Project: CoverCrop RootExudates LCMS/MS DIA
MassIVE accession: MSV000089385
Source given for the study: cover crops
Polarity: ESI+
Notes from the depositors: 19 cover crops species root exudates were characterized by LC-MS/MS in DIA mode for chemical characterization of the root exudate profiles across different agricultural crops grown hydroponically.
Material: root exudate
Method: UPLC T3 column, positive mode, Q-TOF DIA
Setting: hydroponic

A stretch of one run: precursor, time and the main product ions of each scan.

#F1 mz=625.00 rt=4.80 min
#1 315.0858 (100)
#2 254.0573 (58)
#3 523.2714 (46)
#4 562.3925 (43)
#5 509.2919 (42)
#6 91.0543 (30)
#7 282.0516 (27)
#8 300.0621 (22)
#9 365.1931 (20)
#10 115.0542 (20)
#11 105.0697 (18)
#12 299.0547 (18)
#13 316.0901 (17)
#14 353.1562 (16)
#15 131.0846 (14)
#16 563.3950 (14)
#17 133.0868 (13)
#18 212.1435 (13)

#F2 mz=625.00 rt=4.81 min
#1 315.0860 (100)
#2 254.0577 (57)
#3 509.2922 (55)
#4 562.3928 (51)
#5 523.2715 (48)
#6 91.0541 (31)
#7 365.1921 (29)
#8 282.0523 (28)
#9 353.1562 (23)
#10 115.0542 (22)
#11 300.0625 (21)
#12 105.0697 (21)
#13 133.0875 (20)
#14 131.0845 (17)
#15 299.0554 (17)
#16 316.0897 (16)
#17 149.0956 (15)
#18 563.3954 (15)

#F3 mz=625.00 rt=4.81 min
#1 315.0857 (100)
#2 509.2921 (87)
#3 562.3927 (70)
#4 523.2711 (59)
#5 254.0571 (57)
#6 365.1925 (53)
#7 91.0543 (45)
#8 353.1573 (41)
#9 105.0698 (31)
#10 115.0542 (30)
#11 282.0516 (27)
#12 450.2919 (27)
#13 131.0843 (25)
#14 133.0889 (23)
#15 149.0957 (22)
#16 300.0622 (22)
#17 114.0913 (21)
#18 510.2953 (20)

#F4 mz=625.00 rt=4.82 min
#1 509.2918 (100)
#2 365.1926 (67)
#3 315.0859 (65)
#4 523.2718 (59)
#5 562.3925 (56)
#6 353.1560 (47)
#7 91.0542 (46)
#8 105.0699 (38)
#9 254.0573 (36)
#10 450.2918 (36)
#11 115.0541 (34)
#12 379.1368 (30)
#13 114.0914 (28)
#14 131.0842 (27)
#15 149.0958 (26)
#16 119.0850 (26)
#17 307.1516 (24)
#18 510.2956 (23)

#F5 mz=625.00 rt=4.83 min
#1 509.2924 (100)
#2 365.1927 (61)
#3 523.2708 (48)
#4 450.2928 (44)
#5 91.0542 (38)
#6 379.1364 (36)
#7 562.3926 (34)
#8 105.0697 (34)
#9 115.0544 (31)
#10 353.1564 (30)
#11 315.0861 (27)
#12 114.0915 (26)
#13 119.0850 (24)
#14 131.0844 (23)
#15 510.2962 (23)
#16 307.1505 (22)
#17 149.0960 (22)
#18 128.0636 (20)

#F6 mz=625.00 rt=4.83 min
#1 509.2922 (100)
#2 450.2922 (46)
#3 365.1925 (45)
#4 523.2711 (37)
#5 91.0544 (30)
#6 105.0698 (30)
#7 379.1361 (28)
#8 115.0541 (25)
#9 510.2956 (22)
#10 114.0914 (21)
#11 119.0851 (20)
#12 562.3923 (19)
#13 128.0638 (17)
#14 131.0847 (17)
#15 307.1512 (16)
#16 149.0958 (15)
#17 142.0772 (15)
#18 141.0695 (14)

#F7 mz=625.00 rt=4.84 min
#1 509.2923 (100)
#2 450.2927 (46)
#3 365.1925 (37)
#4 523.2714 (34)
#5 105.0699 (26)
#6 91.0544 (24)
#7 510.2951 (22)
#8 115.0542 (20)
#9 114.0915 (19)
#10 142.0774 (17)
#11 379.1357 (16)
#12 119.0848 (16)
#13 562.3923 (15)
#14 128.0640 (14)
#15 145.0743 (13)
#16 141.0695 (13)
#17 307.1512 (13)
#18 131.0846 (12)

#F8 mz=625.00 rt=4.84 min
#1 509.2924 (100)
#2 365.1929 (39)
#3 523.2714 (37)
#4 450.2925 (36)
#5 105.0700 (25)
#6 510.2960 (23)
#7 345.0966 (22)
#8 315.0495 (22)
#9 91.0544 (20)
#10 115.0541 (19)
#11 301.1051 (17)
#12 562.3922 (17)
#13 142.0773 (16)
#14 114.0913 (15)
#15 119.0852 (14)
#16 141.0695 (14)
#17 128.0637 (13)
#18 145.0750 (11)

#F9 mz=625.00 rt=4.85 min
#1 509.2926 (100)
#2 365.1930 (50)
#3 523.2715 (50)
#4 315.0499 (44)
#5 345.0964 (43)
#6 301.1043 (33)
#7 450.2927 (30)
#8 105.0700 (29)
#9 91.0544 (25)
#10 115.0542 (22)
#11 510.2955 (22)
#12 562.3926 (21)
#13 142.0773 (21)
#14 114.0914 (18)
#15 119.0852 (18)
#16 141.0700 (17)
#17 128.0638 (15)
#18 153.0905 (14)

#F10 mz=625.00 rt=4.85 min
#1 509.2925 (100)
#2 315.0499 (86)
#3 345.0966 (83)
#4 523.2719 (67)
#5 365.1926 (66)
#6 301.1046 (59)
#7 105.0697 (35)
#8 483.1830 (34)
#9 562.3923 (31)
#10 91.0543 (30)
#11 115.0543 (27)
#12 142.0776 (24)
#13 153.0907 (24)
#14 450.2924 (22)
#15 510.2961 (21)
#16 114.0913 (20)
#17 119.0850 (20)
#18 128.0637 (19)

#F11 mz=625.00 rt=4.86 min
#1 315.0498 (100)
#2 345.0965 (95)
#3 509.2924 (66)
#4 301.1044 (57)
#5 523.2716 (49)
#6 365.1927 (48)
#7 483.1831 (43)
#8 562.3928 (25)
#9 105.0698 (23)
#10 153.0904 (23)
#11 330.0730 (21)
#12 91.0541 (21)
#13 115.0542 (19)
#14 346.0998 (18)
#15 367.0790 (16)
#16 107.0852 (16)
#17 316.0534 (15)
#18 128.0636 (15)

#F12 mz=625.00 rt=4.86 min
#1 315.0500 (100)
#2 345.0966 (97)
#3 509.2929 (58)
#4 301.1045 (53)
#5 483.1834 (48)
#6 523.2720 (38)
#7 365.1931 (37)
#8 330.0736 (22)
#9 153.0906 (20)
#10 562.3924 (20)
#11 346.1007 (19)
#12 367.0789 (18)
#13 91.0543 (15)
#14 317.0826 (15)
#15 105.0699 (15)
#16 316.0530 (15)
#17 107.0855 (13)
#18 510.2957 (13)

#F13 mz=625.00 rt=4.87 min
#1 315.0497 (100)
#2 345.0965 (97)
#3 509.2922 (69)
#4 483.1830 (69)
#5 301.1045 (67)
#6 365.1928 (36)
#7 523.2715 (36)
#8 153.0906 (26)
#9 330.0731 (22)
#10 317.0837 (22)
#11 367.0786 (17)
#12 346.1004 (16)
#13 107.0852 (16)
#14 510.2958 (16)
#15 91.0542 (16)
#16 316.0532 (16)
#17 105.0700 (16)
#18 562.3930 (15)

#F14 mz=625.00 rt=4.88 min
#1 301.1047 (100)
#2 483.1832 (92)
#3 509.2926 (89)
#4 345.0969 (85)
#5 315.0497 (82)
#6 365.1928 (48)
#7 523.2717 (40)
#8 153.0906 (38)
#9 317.0833 (28)
#10 107.0853 (21)
#11 510.2958 (20)
#12 279.1208 (20)
#13 105.0698 (19)
#14 330.0731 (19)
#15 484.1869 (19)
#16 91.0543 (18)
#17 115.0541 (16)
#18 302.1088 (15)

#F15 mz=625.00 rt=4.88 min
#1 301.1046 (100)
#2 509.2926 (75)
#3 483.1832 (69)
#4 365.1931 (48)
#5 345.0966 (41)
#6 315.0499 (40)
#7 153.0907 (39)
#8 523.2720 (33)
#9 107.0857 (22)
#10 317.0830 (22)
#11 279.1217 (20)
#12 450.2930 (18)
#13 105.0700 (17)
#14 91.0544 (16)
#15 510.2952 (16)
#16 302.1085 (15)
#17 484.1870 (15)
#18 115.0542 (14)

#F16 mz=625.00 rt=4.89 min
#1 301.1043 (100)
#2 509.2924 (65)
#3 365.1926 (51)
#4 483.1829 (47)
#5 153.0907 (40)
#6 523.2713 (30)
#7 450.2926 (24)
#8 107.0853 (21)
#9 345.0967 (20)
#10 279.1211 (20)
#11 105.0699 (19)
#12 91.0545 (19)
#13 315.0500 (19)
#14 115.0543 (16)
#15 302.1077 (15)
#16 317.0830 (15)
#17 510.2955 (14)
#18 181.0860 (13)

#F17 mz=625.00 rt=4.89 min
#1 301.1043 (100)
#2 365.1927 (62)
#3 509.2923 (56)
#4 450.2927 (47)
#5 153.0908 (36)
#6 523.2715 (36)
#7 483.1830 (34)
#8 91.0543 (25)
#9 105.0701 (25)
#10 107.0856 (22)
#11 115.0544 (21)
#12 279.1206 (19)
#13 77.0387 (18)
#14 131.0851 (16)
#15 82.0654 (16)
#16 114.0913 (16)
#17 302.1075 (16)
#18 149.0958 (15)

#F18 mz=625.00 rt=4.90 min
#1 450.2931 (100)
#2 301.1044 (86)
#3 365.1925 (70)
#4 509.2928 (44)
#5 523.2717 (39)
#6 105.0698 (37)
#7 91.0543 (36)
#8 153.0907 (34)
#9 82.0652 (33)
#10 115.0543 (31)
#11 303.1202 (30)
#12 77.0388 (28)
#13 114.0913 (25)
#14 483.1837 (25)
#15 131.0850 (23)
#16 451.2968 (23)
#17 107.0850 (22)
#18 307.1514 (20)

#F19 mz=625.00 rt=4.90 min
#1 450.2933 (100)
#2 365.1932 (36)
#3 82.0654 (28)
#4 105.0703 (26)
#5 301.1053 (26)
#6 303.1205 (25)
#7 91.0545 (25)
#8 451.2965 (23)
#9 115.0542 (21)
#10 114.0915 (17)
#11 77.0388 (17)
#12 523.2721 (16)
#13 233.2018 (16)
#14 131.0850 (14)
#15 128.0625 (14)
#16 307.1523 (13)
#17 93.0698 (13)
#18 509.2931 (12)

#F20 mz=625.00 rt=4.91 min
#1 450.2928 (100)
#2 451.2956 (23)
#3 365.1927 (22)
#4 303.1202 (22)
#5 82.0655 (22)
#6 105.0699 (22)
#7 91.0542 (21)
#8 115.0544 (19)
#9 114.0913 (16)
#10 233.2014 (15)
#11 311.1828 (13)
#12 77.0387 (13)
#13 307.1520 (13)
#14 128.0624 (12)
#15 93.0696 (11)
#16 131.0842 (11)
#17 151.1219 (10)
#18 158.0969 (9)

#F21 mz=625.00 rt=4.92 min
#1 450.2928 (100)
#2 451.2957 (23)
#3 365.1926 (22)
#4 91.0543 (22)
#5 105.0698 (21)
#6 303.1205 (19)
#7 82.0654 (18)
#8 233.2011 (18)
#9 115.0542 (17)
#10 311.1821 (16)
#11 114.0913 (15)
#12 307.1509 (14)
#13 128.0625 (13)
#14 151.1215 (13)
#15 158.0966 (12)
#16 77.0387 (12)
#17 553.3183 (11)
#18 236.1289 (11)

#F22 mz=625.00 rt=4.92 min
#1 450.2931 (100)
#2 233.2012 (32)
#3 365.1926 (30)
#4 105.0699 (28)
#5 91.0543 (26)
#6 115.0541 (23)
#7 451.2961 (22)
#8 151.1223 (21)
#9 311.1827 (21)
#10 553.3182 (20)
#11 307.1516 (20)
#12 114.0916 (19)
#13 128.0625 (17)
#14 303.1205 (16)
#15 236.1283 (15)
#16 82.0653 (15)
#17 384.2033 (15)
#18 119.0855 (14)

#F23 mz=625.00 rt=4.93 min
#1 450.2929 (100)
#2 233.2012 (78)
#3 365.1927 (55)
#4 105.0698 (53)
#5 151.1225 (51)
#6 553.3189 (47)
#7 91.0545 (46)
#8 384.2036 (38)
#9 115.0542 (37)
#10 307.1515 (32)
#11 114.0912 (30)
#12 567.2986 (29)
#13 128.0626 (27)
#14 549.3614 (27)
#15 323.1455 (26)
#16 161.0603 (26)
#17 311.1830 (25)
#18 119.0856 (25)

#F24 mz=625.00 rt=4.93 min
#1 233.2010 (100)
#2 151.1221 (62)
#3 105.0700 (60)
#4 365.1924 (55)
#5 450.2920 (52)
#6 553.3182 (50)
#7 91.0543 (49)
#8 567.2976 (44)
#9 115.0544 (40)
#10 384.2029 (34)
#11 549.3612 (34)
#12 589.1877 (32)
#13 114.0915 (30)
#14 307.1507 (30)
#15 161.0595 (30)
#16 323.1454 (30)
#17 133.0647 (28)
#18 119.0854 (27)

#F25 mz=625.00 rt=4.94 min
#1 233.2011 (100)
#2 151.1222 (61)
#3 105.0699 (57)
#4 567.2974 (54)
#5 365.1924 (50)
#6 553.3179 (48)
#7 91.0541 (46)
#8 589.1877 (40)
#9 115.0542 (35)
#10 549.3608 (30)
#11 114.0912 (29)
#12 133.0648 (28)
#13 161.0597 (28)
#14 307.1510 (27)
#15 119.0852 (24)
#16 323.1453 (24)
#17 69.0447 (23)
#18 384.2030 (23)

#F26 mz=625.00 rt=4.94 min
#1 233.2016 (100)
#2 567.2978 (82)
#3 105.0701 (80)
#4 365.1924 (67)
#5 553.3185 (67)
#6 151.1223 (60)
#7 91.0542 (56)
#8 115.0543 (52)
#9 133.0653 (49)
#10 589.1886 (48)
#11 161.0598 (44)
#12 114.0914 (38)
#13 307.1516 (35)
#14 77.0391 (35)
#15 549.3610 (31)
#16 119.0853 (29)
#17 131.0845 (28)
#18 128.0626 (27)

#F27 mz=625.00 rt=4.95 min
#1 567.2975 (100)
#2 105.0699 (98)
#3 553.3181 (96)
#4 91.0542 (75)
#5 365.1925 (74)
#6 115.0542 (66)
#7 133.0651 (65)
#8 233.2012 (64)
#9 161.0600 (59)
#10 114.0916 (45)
#11 151.1220 (43)
#12 77.0386 (42)
#13 307.1512 (41)
#14 119.0852 (36)
#15 589.1893 (36)
#16 581.2792 (34)
#17 549.3622 (32)
#18 193.0856 (32)

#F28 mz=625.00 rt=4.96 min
#1 553.3172 (100)
#2 105.0699 (97)
#3 567.2971 (96)
#4 91.0543 (72)
#5 133.0654 (70)
#6 115.0542 (67)
#7 365.1924 (64)
#8 161.0599 (59)
#9 77.0389 (47)
#10 114.0914 (37)
#11 186.0918 (34)
#12 193.0862 (33)
#13 103.0539 (32)
#14 233.2014 (32)
#15 307.1518 (31)
#16 119.0856 (30)
#17 581.2794 (29)
#18 311.1823 (28)

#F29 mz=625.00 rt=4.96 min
#1 553.3177 (100)
#2 105.0699 (96)
#3 567.2963 (95)
#4 91.0542 (68)
#5 133.0650 (68)
#6 115.0539 (66)
#7 365.1928 (57)
#8 161.0597 (54)
#9 158.0970 (49)
#10 77.0386 (44)
#11 186.0920 (41)
#12 193.0863 (39)
#13 172.1115 (38)
#14 114.0912 (34)
#15 302.2101 (33)
#16 311.1821 (32)
#17 307.1508 (31)
#18 581.2789 (30)

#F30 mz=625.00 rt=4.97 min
#1 553.3179 (100)
#2 567.2970 (84)
#3 105.0697 (72)
#4 158.0965 (71)
#5 91.0543 (58)
#6 115.0542 (56)
#7 365.1923 (51)
#8 133.0653 (47)
#9 172.1117 (46)
#10 302.2110 (45)
#11 161.0600 (40)
#12 311.1827 (36)
#13 77.0390 (34)
#14 114.0912 (31)
#15 186.0921 (30)
#16 131.0839 (29)
#17 307.1518 (28)
#18 119.0854 (28)

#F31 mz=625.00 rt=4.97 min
#1 553.3185 (100)
#2 158.0965 (77)
#3 567.2976 (50)
#4 105.0700 (41)
#5 172.1120 (41)
#6 302.2108 (38)
#7 91.0543 (37)
#8 115.0543 (36)
#9 365.1924 (31)
#10 311.1826 (26)
#11 554.3217 (25)
#12 202.1588 (25)
#13 133.0651 (23)
#14 131.0839 (22)
#15 114.0914 (21)
#16 307.1521 (20)
#17 581.2785 (19)
#18 161.0600 (19)

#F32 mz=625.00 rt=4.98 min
#1 553.3178 (100)
#2 158.0963 (59)
#3 567.2969 (35)
#4 172.1117 (29)
#5 554.3212 (25)
#6 115.0541 (25)
#7 365.1926 (24)
#8 105.0700 (24)
#9 91.0541 (23)
#10 202.1591 (23)
#11 302.2113 (21)
#12 131.0833 (18)
#13 114.0914 (15)
#14 149.0958 (14)
#15 311.1820 (13)
#16 307.1512 (13)
#17 119.0855 (13)
#18 128.0621 (12)

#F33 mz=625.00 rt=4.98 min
#1 553.3184 (100)
#2 158.0964 (37)
#3 567.2973 (25)
#4 554.3215 (25)
#5 365.1925 (19)
#6 91.0541 (17)
#7 115.0543 (16)
#8 202.1590 (16)
#9 172.1118 (16)
#10 131.0810 (15)
#11 105.0701 (14)
#12 114.0914 (10)
#13 149.0955 (10)
#14 307.1514 (9)
#15 128.0628 (9)
#16 119.0853 (9)
#17 302.2106 (8)
#18 549.3617 (8)

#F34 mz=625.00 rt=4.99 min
#1 553.3184 (100)
#2 554.3215 (24)
#3 567.2972 (24)
#4 158.0967 (21)
#5 365.1924 (17)
#6 131.0794 (14)
#7 91.0543 (12)
#8 115.0543 (12)
#9 105.0702 (12)
#10 202.1594 (11)
#11 130.0664 (9)
#12 172.1122 (9)
#13 114.0916 (8)
#14 146.0970 (7)
#15 119.0855 (7)
#16 149.0958 (7)
#17 128.0629 (7)
#18 307.1512 (7)

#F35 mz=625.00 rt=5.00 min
#1 553.3186 (100)
#2 567.2974 (34)
#3 554.3210 (24)
#4 365.1928 (20)
#5 131.0773 (16)
#6 105.0698 (14)
#7 158.0966 (14)
#8 130.0662 (13)
#9 91.0544 (13)
#10 115.0541 (12)
#11 146.0968 (9)
#12 450.2922 (9)
#13 114.0916 (9)
#14 161.0598 (9)
#15 119.0854 (8)
#16 202.1586 (8)
#17 128.0630 (8)
#18 568.3004 (8)

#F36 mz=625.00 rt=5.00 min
#1 553.3182 (100)
#2 567.2975 (51)
#3 365.1930 (29)
#4 105.0700 (24)
#5 554.3217 (23)
#6 450.2921 (20)
#7 91.0543 (19)
#8 115.0544 (19)
#9 130.0661 (18)
#10 161.0595 (17)
#11 131.0744 (16)
#12 133.0654 (15)
#13 114.0914 (14)
#14 146.0968 (13)
#15 549.3616 (13)
#16 119.0856 (13)
#17 348.1053 (13)
#18 568.3008 (12)

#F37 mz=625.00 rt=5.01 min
#1 553.3182 (100)
#2 567.2974 (71)
#3 450.2918 (45)
#4 105.0698 (43)
#5 365.1922 (43)
#6 161.0594 (37)
#7 133.0650 (31)
#8 348.1043 (31)
#9 115.0542 (31)
#10 91.0543 (29)
#11 554.3214 (25)
#12 130.0668 (23)
#13 114.0911 (22)
#14 119.0855 (21)
#15 589.1900 (21)
#16 128.0635 (20)
#17 549.3606 (19)
#18 581.2786 (18)

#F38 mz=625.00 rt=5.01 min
#1 553.3182 (100)
#2 567.2973 (74)
#3 450.2918 (60)
#4 105.0698 (59)
#5 365.1926 (52)
#6 161.0595 (51)
#7 348.1043 (49)
#8 133.0651 (45)
#9 115.0544 (42)
#10 204.1745 (41)
#11 91.0544 (38)
#12 589.1901 (30)
#13 114.0914 (28)
#14 303.1209 (25)
#15 554.3203 (25)
#16 119.0854 (23)
#17 128.0634 (23)
#18 77.0386 (22)

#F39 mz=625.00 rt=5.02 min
#1 553.3182 (100)
#2 348.1043 (54)
#3 567.2975 (52)
#4 105.0697 (52)
#5 204.1743 (50)
#6 161.0594 (48)
#7 365.1924 (46)
#8 450.2925 (41)
#9 133.0653 (41)
#10 115.0541 (35)
#11 91.0542 (31)
#12 554.3209 (25)
#13 303.1204 (24)
#14 114.0912 (22)
#15 128.0634 (20)
#16 156.0263 (20)
#17 77.0387 (20)
#18 589.1882 (19)

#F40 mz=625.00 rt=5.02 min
#1 553.3190 (100)
#2 204.1747 (57)
#3 348.1049 (57)
#4 105.0700 (49)
#5 161.0596 (47)
#6 567.2982 (44)
#7 365.1929 (41)
#8 133.0656 (40)
#9 115.0544 (34)
#10 91.0542 (30)
#11 554.3222 (24)
#12 303.1203 (24)
#13 450.2929 (23)
#14 156.0267 (22)
#15 160.1122 (19)
#16 114.0914 (17)
#17 77.0388 (17)
#18 134.0970 (17)

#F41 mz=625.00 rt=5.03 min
#1 553.3186 (100)
#2 348.1047 (57)
#3 204.1746 (55)
#4 161.0598 (50)
#5 105.0701 (48)
#6 133.0654 (39)
#7 567.2974 (38)
#8 365.1931 (36)
#9 115.0542 (32)
#10 91.0543 (27)
#11 554.3215 (24)
#12 303.1202 (24)
#13 156.0266 (22)
#14 160.1117 (18)
#15 114.0917 (17)
#16 77.0388 (17)
#17 364.0706 (15)
#18 128.0629 (14)

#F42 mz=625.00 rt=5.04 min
#1 553.3183 (100)
#2 348.1042 (55)
#3 161.0597 (50)
#4 105.0699 (46)
#5 204.1744 (42)
#6 133.0654 (38)
#7 567.2968 (35)
#8 365.1926 (31)
#9 115.0541 (29)
#10 303.1199 (28)
#11 91.0542 (26)
#12 554.3214 (24)
#13 156.0262 (23)
#14 77.0387 (17)
#15 471.2192 (17)
#16 160.1120 (15)
#17 563.3754 (15)
#18 281.1379 (14)

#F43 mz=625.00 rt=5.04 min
#1 553.3182 (100)
#2 161.0598 (53)
#3 105.0699 (50)
#4 348.1044 (49)
#5 567.2970 (43)
#6 133.0654 (42)
#7 303.1201 (39)
#8 365.1924 (33)
#9 204.1746 (32)
#10 115.0542 (32)
#11 91.0544 (30)
#12 563.3757 (27)
#13 156.0268 (24)
#14 554.3211 (24)
#15 471.2193 (23)
#16 77.0388 (19)
#17 406.2155 (19)
#18 281.1378 (17)

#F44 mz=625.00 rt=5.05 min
#1 553.3188 (100)
#2 161.0598 (67)
#3 105.0701 (63)
#4 567.2982 (62)
#5 563.3771 (62)
#6 303.1204 (61)
#7 348.1051 (53)
#8 133.0659 (51)
#9 365.1928 (45)
#10 115.0544 (43)
#11 91.0543 (39)
#12 471.2194 (29)
#13 156.0270 (29)
#14 114.0916 (27)
#15 204.1746 (26)
#16 406.2166 (25)
#17 554.3220 (25)
#18 77.0387 (24)

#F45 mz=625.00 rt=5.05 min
#1 563.3767 (100)
#2 303.1206 (77)
#3 553.3181 (74)
#4 105.0700 (71)
#5 161.0598 (69)
#6 567.2982 (66)
#7 365.1925 (62)
#8 133.0657 (56)
#9 115.0545 (47)
#10 348.1047 (47)
#11 91.0545 (47)
#12 114.0915 (37)
#13 465.1371 (32)
#14 149.0235 (31)
#15 158.0970 (31)
#16 149.0957 (28)
#17 77.0387 (28)
#18 564.3793 (28)

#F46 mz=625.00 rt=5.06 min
#1 563.3766 (100)
#2 365.1930 (77)
#3 303.1202 (67)
#4 105.0698 (64)
#5 161.0597 (53)
#6 465.1366 (51)
#7 115.0544 (47)
#8 91.0542 (47)
#9 567.2978 (46)
#10 149.0231 (44)
#11 114.0915 (42)
#12 133.0650 (42)
#13 553.3184 (37)
#14 149.0954 (34)
#15 348.1052 (31)
#16 207.0656 (30)
#17 131.0847 (30)
#18 307.1513 (29)

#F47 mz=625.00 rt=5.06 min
#1 365.1929 (100)
#2 563.3766 (87)
#3 465.1368 (72)
#4 105.0700 (59)
#5 149.0234 (48)
#6 114.0916 (44)
#7 303.1205 (44)
#8 115.0544 (44)
#9 91.0542 (43)
#10 161.0598 (39)
#11 149.0959 (35)
#12 133.0650 (35)
#13 421.1468 (33)
#14 307.1514 (33)
#15 131.0846 (31)
#16 207.0658 (31)
#17 597.3436 (30)
#18 119.0860 (28)

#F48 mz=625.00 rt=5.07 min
#1 365.1934 (100)
#2 563.3766 (66)
#3 465.1369 (65)
#4 105.0700 (45)
#5 91.0545 (39)
#6 115.0543 (38)
#7 114.0914 (35)
#8 204.1747 (32)
#9 307.1519 (31)
#10 149.0237 (31)
#11 161.0598 (30)
#12 149.0961 (30)
#13 597.3456 (29)
#14 421.1469 (26)
#15 119.0854 (26)
#16 611.3238 (24)
#17 133.0648 (23)
#18 131.0844 (23)

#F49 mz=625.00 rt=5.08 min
#1 365.1928 (100)
#2 563.3760 (65)
#3 204.1746 (50)
#4 465.1365 (47)
#5 105.0697 (46)
#6 91.0544 (40)
#7 115.0541 (38)
#8 114.0917 (33)
#9 149.0959 (31)
#10 611.3233 (30)
#11 161.0601 (30)
#12 307.1513 (29)
#13 597.3441 (28)
#14 133.0656 (26)
#15 131.0845 (25)
#16 119.0853 (24)
#17 421.1445 (23)
#18 149.0234 (22)

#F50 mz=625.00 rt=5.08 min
#1 563.3766 (100)
#2 365.1926 (91)
#3 204.1749 (66)
#4 105.0702 (55)
#5 115.0544 (47)
#6 91.0542 (44)
#7 611.3241 (41)
#8 597.3456 (40)
#9 149.0964 (39)
#10 131.0845 (38)
#11 161.0598 (37)
#12 114.0915 (37)
#13 465.1372 (31)
#14 133.0654 (31)
#15 421.1133 (30)
#16 119.0857 (28)
#17 564.3807 (27)
#18 307.1516 (27)

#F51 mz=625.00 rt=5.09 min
#1 563.3770 (100)
#2 204.1746 (40)
#3 105.0699 (38)
#4 365.1927 (36)
#5 353.1566 (33)
#6 115.0542 (33)
#7 597.3441 (33)
#8 91.0543 (31)
#9 564.3797 (29)
#10 161.0598 (29)
#11 149.0958 (29)
#12 611.3238 (28)
#13 131.0847 (27)
#14 114.0917 (24)
#15 133.0656 (23)
#16 421.1121 (20)
#17 77.0387 (18)
#18 119.0854 (18)

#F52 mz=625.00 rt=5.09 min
#1 563.3768 (100)
#2 353.1565 (39)
#3 105.0699 (29)
#4 564.3792 (28)
#5 161.0594 (27)
#6 115.0541 (24)
#7 597.3445 (22)
#8 91.0543 (22)
#9 149.0959 (22)
#10 131.0848 (22)
#11 611.3237 (22)
#12 133.0653 (21)
#13 204.1743 (19)
#14 365.1923 (17)
#15 114.0916 (17)
#16 77.0388 (15)
#17 121.1006 (14)
#18 421.1106 (13)

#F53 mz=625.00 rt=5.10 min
#1 563.3770 (100)
#2 353.1571 (52)
#3 564.3797 (30)
#4 105.0701 (30)
#5 161.0600 (28)
#6 131.0852 (24)
#7 115.0544 (23)
#8 91.0544 (22)
#9 149.0964 (22)
#10 597.3449 (21)
#11 611.3243 (21)
#12 133.0652 (20)
#13 114.0918 (17)
#14 77.0388 (15)
#15 121.1007 (14)
#16 365.1926 (13)
#17 93.0697 (12)
#18 311.1822 (11)

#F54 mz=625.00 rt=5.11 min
#1 563.3774 (100)
#2 353.1572 (57)
#3 597.3448 (34)
#4 564.3802 (30)
#5 105.0700 (27)
#6 161.0600 (27)
#7 611.3247 (26)
#8 131.0850 (25)
#9 115.0544 (25)
#10 91.0543 (23)
#11 149.0962 (23)
#12 133.0652 (19)
#13 114.0913 (17)
#14 354.1742 (16)
#15 121.1006 (15)
#16 77.0389 (14)
#17 421.1122 (13)
#18 93.0697 (13)

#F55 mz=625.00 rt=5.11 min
#1 563.3766 (100)
#2 597.3441 (67)
#3 353.1571 (46)
#4 611.3235 (30)
#5 564.3792 (29)
#6 105.0697 (26)
#7 131.0850 (25)
#8 91.0543 (23)
#9 149.0962 (23)
#10 115.0542 (22)
#11 161.0596 (20)
#12 114.0913 (19)
#13 598.3485 (18)
#14 354.1809 (18)
#15 133.0649 (16)
#16 121.1006 (15)
#17 77.0389 (13)
#18 365.1926 (13)

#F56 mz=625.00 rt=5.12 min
#1 597.3452 (100)
#2 563.3777 (95)
#3 598.3487 (28)
#4 564.3798 (27)
#5 611.3243 (27)
#6 353.1568 (22)
#7 105.0701 (18)
#8 131.0853 (17)
#9 91.0544 (17)
#10 114.0917 (16)
#11 115.0542 (15)
#12 149.0957 (15)
#13 354.1855 (13)
#14 149.0233 (12)
#15 121.1004 (12)
#16 161.0598 (11)
#17 365.1927 (11)
#18 119.0853 (11)

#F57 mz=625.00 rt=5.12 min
#1 597.3452 (100)
#2 563.3773 (72)
#3 598.3489 (26)
#4 564.3806 (21)
#5 611.3240 (19)
#6 114.0917 (11)
#7 105.0698 (11)
#8 91.0544 (10)
#9 131.0849 (9)
#10 115.0543 (9)
#11 149.0232 (9)
#12 354.1872 (9)
#13 157.1334 (8)
#14 140.1069 (8)
#15 149.0959 (8)
#16 119.0855 (8)
#17 613.3218 (7)
#18 226.1580 (7)

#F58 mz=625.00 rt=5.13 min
#1 597.3450 (100)
#2 563.3770 (67)
#3 598.3481 (28)
#4 611.3235 (20)
#5 564.3799 (19)
#6 149.0233 (9)
#7 114.0913 (9)
#8 91.0547 (9)
#9 105.0698 (8)
#10 613.3235 (8)
#11 140.1071 (8)
#12 157.1335 (8)
#13 354.1878 (8)
#14 115.0546 (7)
#15 428.2295 (7)
#16 131.0851 (7)
#17 254.2117 (6)
#18 226.1581 (6)

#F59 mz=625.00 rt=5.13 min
#1 597.3448 (100)
#2 563.3771 (75)
#3 598.3482 (26)
#4 611.3237 (25)
#5 564.3796 (22)
#6 149.0233 (12)
#7 428.2301 (11)
#8 114.0914 (10)
#9 91.0544 (10)
#10 105.0702 (9)
#11 613.3244 (9)
#12 354.1885 (9)
#13 450.2921 (8)
#14 226.1578 (8)
#15 254.2115 (8)
#16 133.0890 (7)
#17 115.0537 (7)
#18 140.1070 (7)

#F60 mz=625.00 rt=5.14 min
#1 563.3770 (100)
#2 597.3451 (94)
#3 611.3239 (36)
#4 564.3798 (30)
#5 598.3478 (25)
#6 428.2308 (24)
#7 450.2923 (18)
#8 149.0235 (17)
#9 114.0916 (15)
#10 91.0543 (13)
#11 105.0704 (13)
#12 354.1881 (12)
#13 226.1584 (12)
#14 396.1420 (12)
#15 115.0544 (11)
#16 613.3282 (11)
#17 365.1917 (10)
#18 131.0849 (10)

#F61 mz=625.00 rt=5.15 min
#1 563.3772 (100)
#2 597.3445 (70)
#3 611.3243 (39)
#4 428.2302 (36)
#5 450.2927 (36)
#6 564.3792 (29)
#7 598.3480 (19)
#8 396.1418 (18)
#9 149.0236 (17)
#10 91.0546 (17)
#11 114.0911 (15)
#12 105.0699 (15)
#13 354.1882 (15)
#14 226.1582 (15)
#15 115.0546 (14)
#16 311.1825 (14)
#17 365.1934 (13)
#18 428.7303 (13)

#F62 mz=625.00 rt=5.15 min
#1 563.3771 (100)
#2 597.3450 (82)
#3 450.2933 (61)
#4 428.2303 (43)
#5 611.3239 (42)
#6 564.3799 (30)
#7 396.1420 (28)
#8 91.0546 (22)
#9 114.0916 (21)
#10 105.0703 (21)
#11 598.3491 (21)
#12 365.1929 (18)
#13 311.1828 (18)
#14 115.0544 (17)
#15 428.7313 (17)
#16 131.0844 (16)
#17 226.1583 (16)
#18 119.0857 (15)

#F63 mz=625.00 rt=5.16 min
#1 597.3444 (100)
#2 563.3762 (93)
#3 450.2925 (62)
#4 611.3234 (42)
#5 396.1413 (38)
#6 428.2296 (28)
#7 564.3789 (28)
#8 598.3486 (27)
#9 365.1921 (23)
#10 114.0911 (22)
#11 91.0545 (22)
#12 105.0699 (21)
#13 311.1825 (19)
#14 131.0844 (18)
#15 115.0541 (18)
#16 303.1202 (18)
#17 133.0918 (17)
#18 226.1583 (16)

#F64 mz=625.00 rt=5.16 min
#1 597.3445 (100)
#2 563.3767 (70)
#3 396.1413 (42)
#4 450.2925 (37)
#5 611.3226 (34)
#6 598.3475 (27)
#7 365.1931 (23)
#8 564.3796 (20)
#9 114.0913 (19)
#10 91.0541 (18)
#11 303.1201 (18)
#12 105.0697 (16)
#13 226.1580 (16)
#14 131.0847 (15)
#15 311.1826 (13)
#16 115.0542 (13)
#17 149.0961 (13)
#18 128.0631 (12)

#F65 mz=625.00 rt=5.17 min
#1 597.3446 (100)
#2 563.3764 (45)
#3 396.1414 (38)
#4 598.3483 (28)
#5 611.3236 (26)
#6 365.1920 (17)
#7 91.0544 (15)
#8 303.1203 (15)
#9 226.1582 (14)
#10 450.2923 (14)
#11 114.0916 (14)
#12 564.3796 (13)
#13 131.0844 (13)
#14 105.0701 (12)
#15 115.0543 (11)
#16 149.0961 (10)
#17 128.0627 (9)
#18 471.2200 (9)

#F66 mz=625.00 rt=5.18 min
#1 597.3447 (100)
#2 396.1418 (31)
#3 598.3477 (27)
#4 563.3770 (26)
#5 611.3240 (26)
#6 471.2195 (20)
#7 226.1583 (14)
#8 91.0542 (12)
#9 365.1915 (12)
#10 114.0914 (11)
#11 303.1217 (11)
#12 105.0701 (11)
#13 131.0843 (10)
#14 149.0960 (9)
#15 115.0542 (9)
#16 128.0635 (8)
#17 238.1564 (8)
#18 119.0858 (8)

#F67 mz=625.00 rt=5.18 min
#1 597.3448 (100)
#2 471.2199 (42)
#3 611.3240 (31)
#4 598.3487 (27)
#5 396.1421 (23)
#6 563.3765 (17)
#7 226.1588 (17)
#8 91.0545 (14)
#9 238.1573 (12)
#10 114.0915 (12)
#11 105.0698 (11)
#12 131.0843 (11)
#13 115.0542 (11)
#14 472.2241 (10)
#15 128.0629 (10)
#16 149.0958 (10)
#17 119.0853 (9)
#18 365.1919 (8)

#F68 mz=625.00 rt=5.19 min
#1 597.3451 (100)
#2 471.2201 (82)
#3 611.3241 (44)
#4 226.1583 (31)
#5 598.3486 (27)
#6 238.1582 (23)
#7 91.0545 (20)
#8 114.0916 (19)
#9 472.2236 (18)
#10 396.1426 (17)
#11 105.0701 (16)
#12 115.0543 (15)
#13 149.0965 (15)
#14 131.0848 (14)
#15 563.3763 (13)
#16 128.0629 (13)
#17 463.3253 (13)
#18 119.0855 (12)

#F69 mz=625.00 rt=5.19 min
#1 471.2197 (100)
#2 597.3448 (76)
#3 226.1590 (54)
#4 611.3240 (53)
#5 238.1583 (38)
#6 91.0543 (26)
#7 114.0914 (26)
#8 105.0700 (22)
#9 472.2238 (21)
#10 598.3495 (20)
#11 115.0543 (19)
#12 128.0633 (19)
#13 149.0964 (18)
#14 131.0853 (18)
#15 119.0855 (17)
#16 463.3243 (14)
#17 612.3275 (13)
#18 228.1669 (13)

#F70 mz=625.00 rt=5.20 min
#1 226.1586 (100)
#2 471.2196 (93)
#3 238.1581 (63)
#4 611.3243 (53)
#5 597.3448 (49)
#6 114.0915 (45)
#7 91.0542 (37)
#8 105.0700 (32)
#9 115.0542 (29)
#10 128.0632 (25)
#11 563.3745 (24)
#12 131.0845 (24)
#13 119.0854 (24)
#14 149.0960 (23)
#15 227.1656 (22)
#16 228.1653 (22)
#17 472.2238 (21)
#18 354.1898 (20)

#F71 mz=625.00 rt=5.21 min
#1 226.1585 (100)
#2 238.1583 (60)
#3 114.0915 (40)
#4 471.2199 (40)
#5 91.0543 (32)
#6 563.3746 (32)
#7 105.0701 (29)
#8 611.3232 (26)
#9 115.0545 (24)
#10 149.0959 (23)
#11 128.0629 (23)
#12 227.1649 (23)
#13 560.3939 (23)
#14 398.3413 (22)
#15 119.0851 (22)
#16 131.0848 (22)
#17 210.1270 (19)
#18 196.1122 (18)

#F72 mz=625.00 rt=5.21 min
#1 226.1588 (100)
#2 563.3762 (64)
#3 238.1584 (57)
#4 114.0911 (42)
#5 91.0544 (29)
#6 105.0700 (24)
#7 115.0543 (23)
#8 128.0630 (20)
#9 227.1646 (20)
#10 119.0854 (19)
#11 131.0848 (19)
#12 149.0960 (19)
#13 564.3803 (18)
#14 398.3415 (17)
#15 228.1651 (17)
#16 222.1272 (17)
#17 196.1116 (17)
#18 210.1273 (16)

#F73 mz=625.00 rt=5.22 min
#1 226.1590 (100)
#2 563.3762 (80)
#3 238.1585 (51)
#4 114.0914 (41)
#5 91.0545 (27)
#6 105.0699 (25)
#7 564.3800 (22)
#8 227.1644 (22)
#9 115.0541 (21)
#10 131.0848 (21)
#11 119.0858 (20)
#12 149.0957 (20)
#13 130.0853 (19)
#14 128.0628 (18)
#15 222.1275 (18)
#16 331.2086 (17)
#17 210.1287 (17)
#18 263.1262 (15)

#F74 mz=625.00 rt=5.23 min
#1 226.1590 (100)
#2 563.3770 (94)
#3 238.1584 (46)
#4 114.0915 (44)
#5 96.0811 (35)
#6 130.0857 (33)
#7 91.0545 (32)
#8 105.0702 (30)
#9 115.0548 (28)
#10 564.3804 (26)
#11 131.0854 (26)
#12 331.2092 (24)
#13 119.0856 (23)
#14 227.1654 (23)
#15 128.0635 (22)
#16 263.1268 (21)
#17 149.0961 (21)
#18 450.2435 (21)
